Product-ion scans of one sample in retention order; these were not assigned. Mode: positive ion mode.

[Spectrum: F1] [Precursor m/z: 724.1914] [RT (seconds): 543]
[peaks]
99.082 ... 29.50
313.204 ... 36.89
380.253 ... 51.63
409.274 ... 61.66
438.304 ... 65.79
467.315 ... 54.57
496.336 ... 33.33
563.380 ... 35.40
621.415 ... 39.25
720.489 ... 31.56
720.997 ... 49.27
721.492 ... 100.00
721.983 ... 30.68
722.494 ... 75.82
END

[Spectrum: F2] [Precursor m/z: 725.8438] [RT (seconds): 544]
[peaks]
380.252 ... 1.77
438.299 ... 1.74
467.324 ... 1.61
467.822 ... 1.52
496.342 ... 1.98
554.385 ... 3.37
621.422 ... 1.48
679.474 ... 1.66
706.155 ... 1.47
706.493 ... 2.00
706.839 ... 1.98
723.414 ... 3.62
723.496 ... 4.32
725.847 ... 100.00
END

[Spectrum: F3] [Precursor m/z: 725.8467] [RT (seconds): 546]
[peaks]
117.093 ... 1.30
380.251 ... 1.40
447.305 ... 1.90
467.314 ... 1.96
496.337 ... 1.73
496.840 ... 1.50
599.437 ... 2.01
621.427 ... 1.45
679.470 ... 2.20
722.501 ... 1.63
723.410 ... 4.43
723.502 ... 3.22
724.257 ... 1.39
725.846 ... 100.00
END

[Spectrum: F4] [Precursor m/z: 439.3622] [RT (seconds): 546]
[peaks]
95.082 ... 5.01
109.103 ... 4.51
121.104 ... 4.51
149.101 ... 6.71
205.199 ... 4.34
233.160 ... 4.67
233.192 ... 5.35
240.924 ... 4.90
287.243 ... 5.35
301.221 ... 7.72
437.241 ... 4.56
439.364 ... 100.00
END

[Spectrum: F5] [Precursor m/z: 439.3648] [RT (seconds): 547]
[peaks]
109.104 ... 5.47
135.118 ... 3.88
145.101 ... 4.19
149.098 ... 6.05
163.116 ... 3.41
175.150 ... 3.61
187.149 ... 3.33
205.166 ... 3.95
215.179 ... 4.34
233.160 ... 4.27
233.192 ... 4.15
287.240 ... 6.28
301.222 ... 3.57
439.363 ... 100.00
END

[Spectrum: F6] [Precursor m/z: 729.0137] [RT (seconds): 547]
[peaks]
725.510 ... 57.08
725.846 ... 100.00
725.988 ... 4.35
726.180 ... 69.53
726.513 ... 31.64
726.852 ... 11.76
727.185 ... 5.07
727.500 ... 3.73
729.012 ... 71.53
END

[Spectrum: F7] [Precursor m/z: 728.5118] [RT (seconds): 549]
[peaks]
724.981 ... 6.29
725.510 ... 47.27
725.846 ... 55.57
725.985 ... 1.85
726.180 ... 35.28
726.513 ... 17.83
726.851 ... 8.25
728.511 ... 100.00
END

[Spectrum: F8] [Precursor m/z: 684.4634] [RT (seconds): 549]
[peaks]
87.043 ... 0.84
365.146 ... 0.67
661.462 ... 5.26
661.966 ... 2.30
662.459 ... 1.78
662.960 ... 0.65
680.461 ... 0.93
680.952 ... 11.11
681.382 ... 1.06
681.459 ... 8.51
681.542 ... 1.64
681.965 ... 2.94
682.464 ... 2.30
684.465 ... 100.00
END

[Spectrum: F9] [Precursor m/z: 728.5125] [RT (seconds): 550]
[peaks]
505.344 ... 0.74
724.982 ... 2.42
725.170 ... 0.67
725.510 ... 23.84
725.845 ... 30.69
725.985 ... 1.07
726.179 ... 22.45
726.514 ... 10.21
726.847 ... 4.48
728.512 ... 100.00
END

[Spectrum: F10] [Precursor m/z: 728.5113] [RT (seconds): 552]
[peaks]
117.092 ... 0.56
389.257 ... 0.65
447.302 ... 0.72
505.344 ... 0.67
563.383 ... 0.61
621.431 ... 0.54
724.983 ... 1.46
725.414 ... 0.60
725.509 ... 16.15
725.845 ... 19.62
726.180 ... 13.76
726.513 ... 7.14
726.846 ... 2.60
728.511 ... 100.00
END

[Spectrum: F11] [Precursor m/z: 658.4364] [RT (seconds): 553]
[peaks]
305.162 ... 4.27
320.865 ... 4.27
655.462 ... 18.08
655.946 ... 5.37
656.469 ... 7.00
656.759 ... 6.14
658.443 ... 100.00
END

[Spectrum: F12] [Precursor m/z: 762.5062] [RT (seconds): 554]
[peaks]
216.922 ... 2.04
226.953 ... 4.01
724.972 ... 3.00
727.506 ... 7.94
727.998 ... 3.79
728.376 ... 2.10
728.514 ... 100.00
729.014 ... 77.59
729.514 ... 38.01
730.015 ... 17.46
730.515 ... 5.12
759.571 ... 12.62
760.518 ... 3.06
760.576 ... 9.81
END

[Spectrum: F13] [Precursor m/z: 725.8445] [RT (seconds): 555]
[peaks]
117.093 ... 2.05
157.106 ... 1.64
175.136 ... 2.01
313.204 ... 1.46
389.256 ... 3.41
447.298 ... 4.61
496.339 ... 1.53
505.343 ... 2.79
525.360 ... 1.49
563.385 ... 2.72
621.428 ... 2.79
679.469 ... 2.34
723.405 ... 1.79
725.845 ... 100.00
END

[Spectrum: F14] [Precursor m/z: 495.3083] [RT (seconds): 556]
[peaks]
90.979 ... 5.18
158.969 ... 11.34
226.952 ... 8.06
493.337 ... 5.88
495.307 ... 100.00
END

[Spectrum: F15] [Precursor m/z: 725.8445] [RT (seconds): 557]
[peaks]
117.092 ... 1.42
157.106 ... 1.94
186.128 ... 1.31
389.258 ... 1.73
438.300 ... 1.49
447.300 ... 2.59
467.314 ... 1.58
505.344 ... 2.67
563.385 ... 1.99
621.431 ... 1.76
667.346 ... 1.44
679.469 ... 1.98
723.404 ... 6.16
725.846 ... 100.00
END

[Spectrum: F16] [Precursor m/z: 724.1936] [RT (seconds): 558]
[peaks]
380.254 ... 51.00
389.255 ... 64.81
409.276 ... 82.72
438.297 ... 81.89
447.298 ... 59.03
467.315 ... 66.23
467.817 ... 54.53
496.336 ... 53.30
505.345 ... 69.31
563.391 ... 75.92
621.435 ... 62.11
667.340 ... 65.64
679.470 ... 100.00
721.508 ... 56.58
END

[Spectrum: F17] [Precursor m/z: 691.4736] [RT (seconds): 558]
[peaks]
216.927 ... 3.33
226.957 ... 8.11
352.901 ... 2.73
658.445 ... 4.78
687.964 ... 2.86
688.466 ... 7.86
689.480 ... 16.10
691.472 ... 100.00
END

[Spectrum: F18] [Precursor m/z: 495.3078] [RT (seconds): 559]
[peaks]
90.978 ... 19.13
158.967 ... 21.26
226.956 ... 18.07
400.846 ... 4.35
495.308 ... 100.00
END

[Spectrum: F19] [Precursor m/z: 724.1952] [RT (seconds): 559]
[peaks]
175.136 ... 64.81
389.259 ... 79.27
409.274 ... 88.63
438.295 ... 70.20
447.302 ... 85.78
467.315 ... 99.70
496.339 ... 79.86
505.337 ... 76.72
525.362 ... 63.92
525.861 ... 58.83
621.434 ... 79.86
667.339 ... 100.00
679.472 ... 90.34
721.473 ... 77.84
END

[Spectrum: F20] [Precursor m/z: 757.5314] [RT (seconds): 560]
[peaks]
186.129 ... 0.77
447.300 ... 0.80
505.354 ... 0.70
563.386 ... 0.57
727.499 ... 0.87
727.994 ... 0.91
728.507 ... 0.65
729.001 ... 0.70
737.513 ... 0.59
754.003 ... 1.33
754.513 ... 2.35
755.526 ... 1.45
755.569 ... 1.66
757.532 ... 100.00
END

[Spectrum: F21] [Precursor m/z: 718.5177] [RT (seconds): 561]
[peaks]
117.092 ... 22.51
371.246 ... 22.33
380.250 ... 28.93
389.259 ... 34.03
409.274 ... 44.60
438.298 ... 47.90
438.794 ... 24.74
447.299 ... 33.01
467.318 ... 41.24
496.345 ... 27.93
525.359 ... 25.46
714.992 ... 100.00
715.493 ... 52.29
715.538 ... 42.58
END

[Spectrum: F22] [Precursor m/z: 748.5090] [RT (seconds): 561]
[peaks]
117.092 ... 12.11
389.257 ... 10.26
447.300 ... 16.69
505.345 ... 10.33
563.380 ... 9.08
621.425 ... 9.77
713.486 ... 27.71
713.991 ... 29.39
725.511 ... 90.28
725.845 ... 100.00
726.180 ... 73.58
726.511 ... 37.79
726.855 ... 23.21
745.551 ... 17.66
END

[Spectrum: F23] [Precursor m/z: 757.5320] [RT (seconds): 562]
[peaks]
117.091 ... 0.56
157.108 ... 0.66
233.178 ... 0.56
389.256 ... 0.56
447.294 ... 0.58
505.344 ... 0.71
563.389 ... 0.87
755.573 ... 0.72
757.532 ... 100.00
END

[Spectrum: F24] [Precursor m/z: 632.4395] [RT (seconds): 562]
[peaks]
90.977 ... 5.44
158.967 ... 13.10
226.955 ... 31.76
322.876 ... 2.94
362.865 ... 3.11
477.356 ... 2.36
564.431 ... 3.11
629.414 ... 2.88
629.503 ... 11.98
630.429 ... 6.57
630.519 ... 7.37
630.938 ... 6.10
632.440 ... 100.00
END

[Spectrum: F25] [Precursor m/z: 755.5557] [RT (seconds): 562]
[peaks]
117.093 ... 39.87
175.137 ... 64.89
186.127 ... 72.51
371.245 ... 34.40
389.259 ... 82.37
447.296 ... 92.04
505.342 ... 94.87
563.392 ... 50.78
621.424 ... 59.28
679.474 ... 50.98
737.513 ... 59.28
752.530 ... 50.98
753.511 ... 100.00
753.999 ... 58.01
END

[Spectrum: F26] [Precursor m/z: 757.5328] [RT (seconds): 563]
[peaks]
117.092 ... 0.64
389.258 ... 0.57
447.300 ... 0.71
505.346 ... 0.64
563.383 ... 0.60
621.429 ... 0.60
757.532 ... 100.00
END

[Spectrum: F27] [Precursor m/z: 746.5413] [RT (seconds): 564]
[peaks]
117.093 ... 18.43
175.137 ... 15.44
389.256 ... 24.79
447.302 ... 29.81
505.345 ... 16.74
563.390 ... 17.36
621.431 ... 15.39
679.477 ... 12.71
713.489 ... 18.04
725.510 ... 100.00
725.849 ... 94.09
726.179 ... 62.11
726.512 ... 30.52
737.512 ... 14.43
END

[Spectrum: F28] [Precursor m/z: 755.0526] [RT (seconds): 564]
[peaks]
117.093 ... 69.82
157.106 ... 44.90
175.137 ... 47.97
186.128 ... 56.05
233.179 ... 46.07
389.259 ... 76.03
447.304 ... 72.31
505.343 ... 100.00
563.384 ... 82.42
621.432 ... 73.88
679.476 ... 55.71
737.518 ... 50.24
751.528 ... 51.07
753.508 ... 50.00
END

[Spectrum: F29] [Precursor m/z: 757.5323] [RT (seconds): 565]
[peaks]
389.256 ... 0.53
447.298 ... 0.63
505.344 ... 0.66
563.385 ... 0.58
621.429 ... 0.69
757.532 ... 100.00
END

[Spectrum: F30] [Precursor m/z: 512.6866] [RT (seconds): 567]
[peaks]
158.969 ... 5.55
322.877 ... 5.55
400.851 ... 10.49
422.835 ... 5.21
512.689 ... 100.00
END

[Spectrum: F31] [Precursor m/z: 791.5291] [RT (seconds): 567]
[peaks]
226.956 ... 2.64
756.528 ... 10.66
757.028 ... 11.35
757.532 ... 100.00
758.034 ... 80.08
758.536 ... 39.21
759.040 ... 13.95
759.535 ... 4.61
788.557 ... 2.01
789.578 ... 5.11
END

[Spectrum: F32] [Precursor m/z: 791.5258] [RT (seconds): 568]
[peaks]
226.956 ... 2.49
725.511 ... 3.57
726.181 ... 2.58
756.525 ... 17.66
757.024 ... 12.32
757.533 ... 100.00
758.035 ... 61.87
758.536 ... 40.06
759.041 ... 12.78
759.547 ... 3.08
787.561 ... 2.51
788.054 ... 7.31
788.570 ... 3.16
789.582 ... 5.67
END

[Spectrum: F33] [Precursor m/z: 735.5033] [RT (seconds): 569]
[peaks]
108.088 ... 4.83
117.092 ... 7.72
175.137 ... 5.49
226.952 ... 7.02
233.180 ... 3.84
679.470 ... 3.43
690.483 ... 4.34
699.484 ... 3.26
732.485 ... 3.51
732.547 ... 6.19
732.805 ... 4.34
733.498 ... 9.00
733.551 ... 6.93
735.503 ... 100.00
END

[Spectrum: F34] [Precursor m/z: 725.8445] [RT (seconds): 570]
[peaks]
117.094 ... 1.00
380.253 ... 0.73
389.258 ... 0.95
409.274 ... 1.17
438.298 ... 1.45
447.301 ... 0.87
467.317 ... 1.16
467.817 ... 0.82
496.341 ... 1.17
505.340 ... 0.73
525.361 ... 1.04
621.430 ... 0.70
679.468 ... 1.15
725.845 ... 100.00
END

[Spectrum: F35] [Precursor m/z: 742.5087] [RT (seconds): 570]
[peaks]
115.076 ... 1.83
117.093 ... 1.74
389.257 ... 1.50
447.301 ... 1.78
563.390 ... 2.09
621.434 ... 1.52
679.479 ... 1.71
719.998 ... 2.22
725.511 ... 7.04
725.846 ... 3.71
726.178 ... 2.12
739.575 ... 3.58
740.583 ... 1.93
742.509 ... 100.00
END

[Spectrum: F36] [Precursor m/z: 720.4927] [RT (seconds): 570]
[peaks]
117.093 ... 24.91
380.252 ... 36.01
389.257 ... 30.49
409.274 ... 63.67
438.296 ... 61.38
438.797 ... 38.67
447.300 ... 36.50
467.317 ... 59.13
467.817 ... 30.35
496.339 ... 47.36
496.840 ... 24.12
525.359 ... 40.53
554.382 ... 34.94
720.495 ... 100.00
END

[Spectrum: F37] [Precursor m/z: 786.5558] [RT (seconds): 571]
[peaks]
226.955 ... 2.82
398.878 ... 1.65
447.294 ... 1.72
624.833 ... 1.24
726.849 ... 1.47
756.521 ... 3.97
757.030 ... 1.65
757.536 ... 13.09
758.031 ... 7.06
783.038 ... 1.30
783.602 ... 4.52
784.555 ... 2.09
784.612 ... 2.62
786.556 ... 100.00
END

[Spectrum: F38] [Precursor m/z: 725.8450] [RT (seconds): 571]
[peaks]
117.091 ... 0.74
380.253 ... 0.81
389.257 ... 1.04
409.273 ... 0.91
438.295 ... 1.10
438.797 ... 0.75
447.298 ... 1.09
467.320 ... 0.90
467.820 ... 0.98
525.364 ... 0.92
554.382 ... 0.92
621.428 ... 0.74
679.471 ... 1.10
725.845 ... 100.00
END

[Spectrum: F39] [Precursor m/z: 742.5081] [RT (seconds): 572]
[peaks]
226.953 ... 0.83
563.388 ... 0.80
719.504 ... 2.73
720.007 ... 1.72
720.526 ... 1.06
721.021 ... 0.69
725.507 ... 3.84
725.847 ... 1.45
726.172 ... 0.92
739.519 ... 1.17
739.586 ... 3.10
740.506 ... 0.90
740.573 ... 1.20
742.510 ... 100.00
END

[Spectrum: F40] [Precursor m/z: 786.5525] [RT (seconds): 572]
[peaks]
117.092 ... 0.54
505.347 ... 0.81
563.384 ... 0.71
621.419 ... 0.60
756.525 ... 0.63
757.533 ... 1.85
783.610 ... 1.53
784.611 ... 0.84
786.554 ... 100.00
END

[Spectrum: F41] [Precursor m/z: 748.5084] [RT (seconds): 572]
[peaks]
226.955 ... 4.34
678.619 ... 3.04
725.513 ... 85.40
725.847 ... 100.00
726.182 ... 76.61
726.512 ... 34.62
726.851 ... 14.72
727.185 ... 4.15
744.515 ... 2.82
744.858 ... 11.09
745.012 ... 3.02
745.189 ... 15.05
745.530 ... 11.92
745.859 ... 5.80
END

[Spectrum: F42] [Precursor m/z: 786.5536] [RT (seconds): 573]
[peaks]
175.137 ... 0.83
186.128 ... 0.73
447.299 ... 0.79
505.342 ... 0.73
563.387 ... 0.71
621.432 ... 0.57
737.513 ... 0.51
783.605 ... 0.76
784.603 ... 0.54
786.554 ... 100.00
END

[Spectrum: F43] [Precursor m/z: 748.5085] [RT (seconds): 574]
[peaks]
725.442 ... 2.72
725.509 ... 82.28
725.845 ... 100.00
726.178 ... 69.82
726.428 ... 2.90
726.516 ... 30.66
726.848 ... 13.09
727.180 ... 4.99
744.517 ... 2.58
744.854 ... 12.40
745.194 ... 18.92
745.524 ... 10.21
745.851 ... 3.40
746.515 ... 2.77
END

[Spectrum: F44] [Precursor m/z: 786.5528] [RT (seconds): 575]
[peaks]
447.302 ... 0.61
505.344 ... 0.56
563.384 ... 0.60
621.428 ... 0.52
679.469 ... 0.53
786.554 ... 100.00
END

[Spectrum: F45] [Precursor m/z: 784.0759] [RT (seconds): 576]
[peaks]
117.092 ... 51.27
175.137 ... 52.20
186.127 ... 62.70
233.178 ... 41.46
389.256 ... 100.00
447.300 ... 96.97
505.341 ... 68.26
563.385 ... 88.13
621.430 ... 65.14
679.472 ... 86.13
680.470 ... 42.36
725.847 ... 83.35
726.179 ... 56.20
737.510 ... 45.80
END

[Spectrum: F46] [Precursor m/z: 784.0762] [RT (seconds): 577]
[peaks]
117.093 ... 56.64
175.136 ... 43.60
233.179 ... 35.47
389.257 ... 62.06
447.299 ... 100.00
505.341 ... 88.87
563.385 ... 76.76
621.429 ... 82.71
622.431 ... 34.96
679.470 ... 69.09
725.511 ... 38.62
725.844 ... 35.55
726.177 ... 39.45
737.513 ... 49.34
END

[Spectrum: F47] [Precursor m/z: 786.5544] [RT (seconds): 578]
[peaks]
447.300 ... 0.66
505.343 ... 0.75
563.385 ... 0.74
786.554 ... 100.00
END

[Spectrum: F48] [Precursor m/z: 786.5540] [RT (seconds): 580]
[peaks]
117.093 ... 0.52
389.258 ... 0.55
447.300 ... 0.66
505.342 ... 0.69
563.386 ... 0.68
621.427 ... 0.66
786.554 ... 100.00
END

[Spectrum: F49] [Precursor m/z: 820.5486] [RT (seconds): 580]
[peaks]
226.957 ... 2.72
785.543 ... 10.88
786.049 ... 8.20
786.554 ... 100.00
787.056 ... 86.23
787.558 ... 41.63
788.058 ... 20.00
788.554 ... 3.38
816.581 ... 3.20
817.075 ... 4.13
817.579 ... 2.27
END

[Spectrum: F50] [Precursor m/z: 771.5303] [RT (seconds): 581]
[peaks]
117.094 ... 4.27
226.956 ... 12.95
389.259 ... 3.85
447.299 ... 4.86
505.342 ... 5.63
563.386 ... 3.37
725.506 ... 9.12
725.845 ... 12.26
726.179 ... 7.60
726.519 ... 3.40
745.192 ... 3.93
768.866 ... 3.70
769.538 ... 3.64
771.529 ... 100.00
END

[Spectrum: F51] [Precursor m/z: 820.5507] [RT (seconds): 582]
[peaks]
226.955 ... 4.79
785.542 ... 16.77
786.050 ... 17.25
786.417 ... 2.48
786.556 ... 100.00
787.056 ... 93.80
787.558 ... 45.04
788.061 ... 19.43
788.560 ... 6.81
816.076 ... 4.09
816.579 ... 28.52
817.083 ... 21.56
817.581 ... 12.13
818.076 ... 2.44
END

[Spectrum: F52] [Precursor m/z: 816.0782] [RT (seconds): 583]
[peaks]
226.953 ... 1.09
563.386 ... 0.90
679.458 ... 0.89
785.543 ... 2.32
786.054 ... 1.49
786.551 ... 15.21
787.056 ... 8.41
787.559 ... 3.47
813.474 ... 2.06
813.562 ... 1.42
813.968 ... 1.73
814.478 ... 1.01
814.560 ... 3.27
816.079 ... 100.00
END

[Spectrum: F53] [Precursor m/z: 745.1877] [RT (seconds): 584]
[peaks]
226.954 ... 4.65
380.247 ... 3.94
725.513 ... 100.00
725.844 ... 91.16
726.180 ... 57.86
726.514 ... 29.03
726.847 ... 9.64
727.183 ... 2.93
741.599 ... 7.59
742.505 ... 8.53
742.607 ... 5.15
743.011 ... 5.03
743.515 ... 4.46
745.194 ... 59.62
END

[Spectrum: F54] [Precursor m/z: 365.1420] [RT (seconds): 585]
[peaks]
90.978 ... 100.00
158.967 ... 50.78
161.023 ... 5.40
184.890 ... 10.11
226.955 ... 16.39
300.893 ... 6.17
365.143 ... 34.30
END

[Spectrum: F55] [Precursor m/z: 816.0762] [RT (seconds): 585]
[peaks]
117.092 ... 0.63
186.128 ... 0.83
226.950 ... 0.58
447.299 ... 0.94
505.347 ... 0.81
563.382 ... 0.78
621.428 ... 0.78
679.476 ... 0.73
786.551 ... 1.49
787.056 ... 1.00
813.471 ... 0.91
814.468 ... 0.81
814.566 ... 3.08
816.076 ... 100.00
END

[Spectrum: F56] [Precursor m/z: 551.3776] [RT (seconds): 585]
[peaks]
184.893 ... 2.26
240.925 ... 3.24
302.861 ... 3.07
337.110 ... 2.41
549.497 ... 3.76
551.380 ... 100.00
END

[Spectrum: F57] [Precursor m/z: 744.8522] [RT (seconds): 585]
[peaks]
226.953 ... 3.59
678.612 ... 3.55
725.514 ... 100.00
725.665 ... 2.15
725.844 ... 92.68
726.180 ... 52.00
726.515 ... 25.22
726.850 ... 8.48
741.517 ... 3.00
741.596 ... 10.21
742.517 ... 3.37
742.594 ... 5.09
743.000 ... 2.85
744.861 ... 82.18
END

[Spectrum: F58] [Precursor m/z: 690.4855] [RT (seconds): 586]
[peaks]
90.979 ... 2.93
158.968 ... 8.62
216.924 ... 11.16
218.924 ... 4.46
226.957 ... 21.13
352.903 ... 6.23
420.892 ... 3.08
444.774 ... 3.93
687.442 ... 3.93
687.493 ... 4.16
687.550 ... 10.78
688.535 ... 3.89
690.485 ... 100.00
END

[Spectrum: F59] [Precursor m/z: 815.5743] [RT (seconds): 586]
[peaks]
117.093 ... 0.91
389.258 ... 0.58
447.303 ... 0.81
505.346 ... 1.05
563.385 ... 0.71
621.428 ... 0.69
679.467 ... 0.74
815.575 ... 100.00
END

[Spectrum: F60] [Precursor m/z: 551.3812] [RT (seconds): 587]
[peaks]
218.922 ... 1.08
322.873 ... 1.43
505.351 ... 1.02
548.403 ... 0.96
549.499 ... 2.44
549.874 ... 1.17
551.380 ... 100.00
END

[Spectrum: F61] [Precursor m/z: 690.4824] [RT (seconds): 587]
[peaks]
158.966 ... 11.72
216.924 ... 13.15
226.954 ... 14.16
352.902 ... 4.68
420.882 ... 2.85
687.481 ... 7.98
687.550 ... 7.98
688.448 ... 4.16
688.491 ... 5.10
688.558 ... 3.37
690.482 ... 100.00
END

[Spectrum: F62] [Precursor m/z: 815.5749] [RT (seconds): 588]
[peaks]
117.093 ... 0.60
389.258 ... 0.60
447.301 ... 0.60
505.344 ... 0.64
621.425 ... 0.51
679.473 ... 0.54
815.575 ... 100.00
END

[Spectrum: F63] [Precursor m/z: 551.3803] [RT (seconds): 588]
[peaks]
216.925 ... 0.53
240.923 ... 0.53
300.890 ... 0.55
447.296 ... 1.05
551.381 ... 100.00
END

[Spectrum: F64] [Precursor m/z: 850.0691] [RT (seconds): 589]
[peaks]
814.566 ... 4.53
815.071 ... 3.76
815.428 ... 2.32
815.574 ... 100.00
816.076 ... 85.60
816.579 ... 46.17
817.080 ... 17.53
817.578 ... 5.00
END

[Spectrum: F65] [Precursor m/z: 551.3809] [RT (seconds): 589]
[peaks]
158.966 ... 0.55
175.138 ... 0.55
240.917 ... 0.90
389.252 ... 0.85
438.294 ... 0.80
447.302 ... 0.83
505.348 ... 0.78
549.492 ... 0.76
551.380 ... 100.00
END

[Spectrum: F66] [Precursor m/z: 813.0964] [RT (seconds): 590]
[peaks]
117.092 ... 49.63
157.105 ... 40.94
175.136 ... 50.54
186.127 ... 49.37
233.177 ... 38.26
389.258 ... 92.82
447.299 ... 100.00
505.342 ... 96.68
563.385 ... 89.21
621.428 ... 74.95
622.433 ... 42.94
679.469 ... 71.78
737.519 ... 56.79
795.562 ... 45.87
END

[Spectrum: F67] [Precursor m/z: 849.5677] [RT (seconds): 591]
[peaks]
814.568 ... 6.78
815.069 ... 5.16
815.453 ... 2.43
815.575 ... 100.00
816.076 ... 92.92
816.577 ... 49.66
817.079 ... 15.93
817.579 ... 5.00
END

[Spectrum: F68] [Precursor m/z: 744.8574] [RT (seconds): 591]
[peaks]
158.967 ... 1.82
226.955 ... 2.16
525.356 ... 2.34
725.510 ... 41.57
725.846 ... 55.25
726.179 ... 31.16
726.515 ... 13.16
726.853 ... 4.41
741.500 ... 1.74
741.597 ... 8.57
742.527 ... 2.05
742.602 ... 5.11
742.992 ... 2.15
744.858 ... 100.00
END

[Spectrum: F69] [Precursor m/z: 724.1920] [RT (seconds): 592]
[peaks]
226.957 ... 91.06
380.261 ... 59.67
389.257 ... 88.18
409.279 ... 58.79
438.800 ... 56.49
447.300 ... 70.31
467.320 ... 53.03
496.336 ... 58.50
496.838 ... 72.61
525.357 ... 57.08
679.474 ... 69.73
720.501 ... 100.00
720.827 ... 57.37
722.506 ... 52.73
END

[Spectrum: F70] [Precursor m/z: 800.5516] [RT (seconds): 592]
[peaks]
117.092 ... 4.48
157.108 ... 2.99
175.137 ... 3.45
226.956 ... 2.57
233.180 ... 2.16
389.258 ... 3.83
447.300 ... 5.80
505.347 ... 4.70
563.387 ... 5.18
621.431 ... 4.83
679.469 ... 2.67
737.517 ... 4.00
795.550 ... 2.84
800.552 ... 100.00
END

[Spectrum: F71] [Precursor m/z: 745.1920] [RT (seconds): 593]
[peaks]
226.953 ... 2.31
409.282 ... 2.13
678.614 ... 2.12
725.509 ... 27.61
725.844 ... 30.10
726.180 ... 18.68
726.516 ... 7.47
726.852 ... 3.28
741.600 ... 3.15
742.527 ... 1.77
742.602 ... 3.12
743.529 ... 2.46
743.602 ... 2.63
745.192 ... 100.00
END

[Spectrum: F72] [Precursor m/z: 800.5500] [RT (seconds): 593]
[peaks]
117.092 ... 4.04
157.107 ... 3.07
158.966 ... 2.20
175.139 ... 1.66
226.958 ... 2.53
389.255 ... 3.12
447.299 ... 2.45
505.342 ... 5.03
563.384 ... 2.44
621.430 ... 3.16
679.468 ... 2.27
737.509 ... 2.76
795.556 ... 2.64
800.551 ... 100.00
END

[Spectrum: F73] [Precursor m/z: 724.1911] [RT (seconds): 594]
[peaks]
158.965 ... 52.54
226.956 ... 55.71
313.205 ... 56.25
409.271 ... 78.66
438.293 ... 71.48
447.306 ... 55.47
467.314 ... 73.88
467.818 ... 55.18
496.339 ... 50.68
525.359 ... 82.67
720.512 ... 100.00
720.839 ... 50.93
721.170 ... 48.54
721.508 ... 89.06
END

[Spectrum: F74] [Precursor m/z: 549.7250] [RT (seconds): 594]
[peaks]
158.966 ... 62.45
206.894 ... 44.17
216.925 ... 97.95
218.923 ... 60.40
226.955 ... 100.00
240.923 ... 47.71
302.856 ... 43.65
308.910 ... 42.65
331.211 ... 42.65
337.110 ... 50.78
505.331 ... 40.60
546.414 ... 45.17
547.387 ... 60.94
END

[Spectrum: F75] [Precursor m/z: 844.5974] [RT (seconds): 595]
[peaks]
117.093 ... 1.27
215.147 ... 1.74
226.955 ... 4.39
679.464 ... 1.24
800.546 ... 1.47
814.561 ... 5.47
815.061 ... 3.59
815.410 ... 1.27
815.577 ... 48.78
816.076 ... 31.08
816.585 ... 9.08
817.095 ... 2.12
841.576 ... 1.39
844.596 ... 100.00
END

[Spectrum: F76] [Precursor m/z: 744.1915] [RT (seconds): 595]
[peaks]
158.964 ... 7.14
186.123 ... 7.19
226.955 ... 17.11
265.967 ... 14.59
621.419 ... 8.96
679.487 ... 6.60
725.511 ... 91.16
725.846 ... 100.00
726.181 ... 66.60
726.512 ... 22.42
741.595 ... 21.14
742.515 ... 16.63
742.606 ... 13.35
744.187 ... 91.26
END

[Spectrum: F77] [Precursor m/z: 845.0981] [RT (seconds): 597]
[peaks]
186.125 ... 0.65
216.923 ... 0.64
226.957 ... 1.22
447.297 ... 0.58
505.340 ... 0.84
621.431 ... 0.80
737.522 ... 0.70
814.569 ... 0.78
815.571 ... 5.95
816.077 ... 3.93
816.578 ... 1.88
817.084 ... 0.63
843.587 ... 5.27
845.097 ... 100.00
END

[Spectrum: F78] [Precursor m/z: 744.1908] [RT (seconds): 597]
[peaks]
226.954 ... 23.61
262.256 ... 13.73
265.966 ... 11.80
409.277 ... 9.07
438.296 ... 11.92
496.340 ... 8.68
725.511 ... 100.00
725.844 ... 73.73
726.181 ... 56.07
726.511 ... 12.03
737.499 ... 8.96
741.591 ... 21.40
742.519 ... 9.47
744.184 ... 94.99
END

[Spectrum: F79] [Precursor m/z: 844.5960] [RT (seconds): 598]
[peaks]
117.092 ... 0.64
175.135 ... 0.62
389.259 ... 0.57
447.304 ... 0.70
505.343 ... 0.55
563.385 ... 0.51
815.577 ... 1.00
816.073 ... 0.66
844.597 ... 100.00
END

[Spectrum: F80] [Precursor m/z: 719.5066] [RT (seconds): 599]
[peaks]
226.954 ... 21.00
380.252 ... 10.44
389.255 ... 9.01
409.273 ... 12.06
409.774 ... 7.27
438.296 ... 14.86
438.794 ... 7.27
447.304 ... 11.82
467.315 ... 10.96
467.821 ... 10.80
496.344 ... 10.15
496.837 ... 6.98
717.506 ... 10.15
719.504 ... 100.00
END

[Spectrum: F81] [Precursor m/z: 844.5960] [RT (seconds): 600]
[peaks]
117.093 ... 0.54
389.256 ... 0.59
447.296 ... 0.59
505.341 ... 0.55
563.383 ... 0.72
621.429 ... 0.66
679.472 ... 0.71
844.596 ... 100.00
END

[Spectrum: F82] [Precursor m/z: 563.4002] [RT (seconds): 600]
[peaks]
90.978 ... 34.03
117.092 ... 11.96
158.966 ... 58.45
226.954 ... 100.00
313.204 ... 7.32
371.246 ... 12.12
389.258 ... 14.27
409.276 ... 9.16
438.297 ... 14.00
447.300 ... 16.10
467.820 ... 7.86
496.339 ... 7.75
505.340 ... 9.42
561.416 ... 19.71
END

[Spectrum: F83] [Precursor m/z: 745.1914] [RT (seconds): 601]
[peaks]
226.952 ... 1.17
262.258 ... 2.52
380.252 ... 1.06
389.254 ... 0.82
409.278 ... 0.94
438.295 ... 0.90
447.295 ... 0.80
467.315 ... 1.41
496.842 ... 0.89
725.510 ... 5.14
725.844 ... 6.22
726.181 ... 3.07
726.516 ... 1.74
745.193 ... 100.00
END

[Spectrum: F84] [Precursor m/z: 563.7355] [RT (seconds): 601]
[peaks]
90.978 ... 27.10
117.092 ... 20.61
158.967 ... 81.93
226.956 ... 100.00
313.205 ... 12.45
351.228 ... 10.83
380.250 ... 18.51
389.258 ... 20.17
409.273 ... 14.66
438.298 ... 10.61
447.300 ... 23.83
467.822 ... 11.05
505.344 ... 12.39
561.408 ... 21.11
END

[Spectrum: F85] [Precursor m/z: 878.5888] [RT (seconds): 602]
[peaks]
843.583 ... 5.33
844.093 ... 3.03
844.596 ... 100.00
845.098 ... 92.92
845.600 ... 53.66
846.102 ... 20.78
846.603 ... 4.38
END

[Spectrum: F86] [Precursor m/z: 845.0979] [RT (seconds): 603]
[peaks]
447.302 ... 0.60
505.341 ... 0.67
563.386 ... 0.60
843.589 ... 7.21
845.098 ... 100.00
END

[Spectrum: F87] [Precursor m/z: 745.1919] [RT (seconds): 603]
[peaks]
158.968 ... 1.02
226.956 ... 1.17
262.258 ... 1.38
409.275 ... 0.97
447.301 ... 1.07
467.312 ... 1.23
496.332 ... 0.94
525.362 ... 0.81
679.474 ... 1.09
725.510 ... 2.69
725.844 ... 3.58
726.179 ... 2.13
737.515 ... 0.84
745.192 ... 100.00
END

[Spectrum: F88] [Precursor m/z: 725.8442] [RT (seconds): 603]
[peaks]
90.978 ... 1.12
117.095 ... 1.55
216.926 ... 1.33
226.955 ... 1.84
265.963 ... 0.88
389.254 ... 0.98
390.855 ... 0.86
409.285 ... 1.20
438.300 ... 1.91
467.308 ... 1.40
525.359 ... 1.05
621.434 ... 1.22
679.467 ... 0.86
725.844 ... 100.00
END

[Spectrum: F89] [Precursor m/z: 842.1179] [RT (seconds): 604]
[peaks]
99.082 ... 38.35
117.094 ... 60.64
157.105 ... 43.31
175.135 ... 75.24
186.127 ... 70.90
226.955 ... 100.00
389.260 ... 58.89
447.300 ... 95.95
505.342 ... 77.98
563.388 ... 88.53
621.428 ... 79.44
679.469 ... 89.01
737.510 ... 83.01
795.556 ... 62.65
END

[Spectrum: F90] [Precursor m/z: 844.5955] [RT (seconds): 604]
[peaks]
505.343 ... 0.62
563.382 ... 0.69
621.426 ... 0.68
679.470 ... 0.61
844.596 ... 100.00
END

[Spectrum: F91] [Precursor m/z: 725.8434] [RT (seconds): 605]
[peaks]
117.091 ... 2.08
157.124 ... 1.18
216.926 ... 1.65
226.954 ... 2.63
380.254 ... 1.18
409.271 ... 1.57
438.296 ... 2.35
447.298 ... 0.94
525.349 ... 1.27
621.425 ... 0.98
723.237 ... 0.95
723.584 ... 1.24
725.844 ... 100.00
END

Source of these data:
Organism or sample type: Homo sapiens
MS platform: impact
Material: feces
Clinical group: healthy
Method: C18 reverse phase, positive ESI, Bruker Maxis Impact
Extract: methanol-water (1:1)
Dataset: SEED Grants - - Fecal
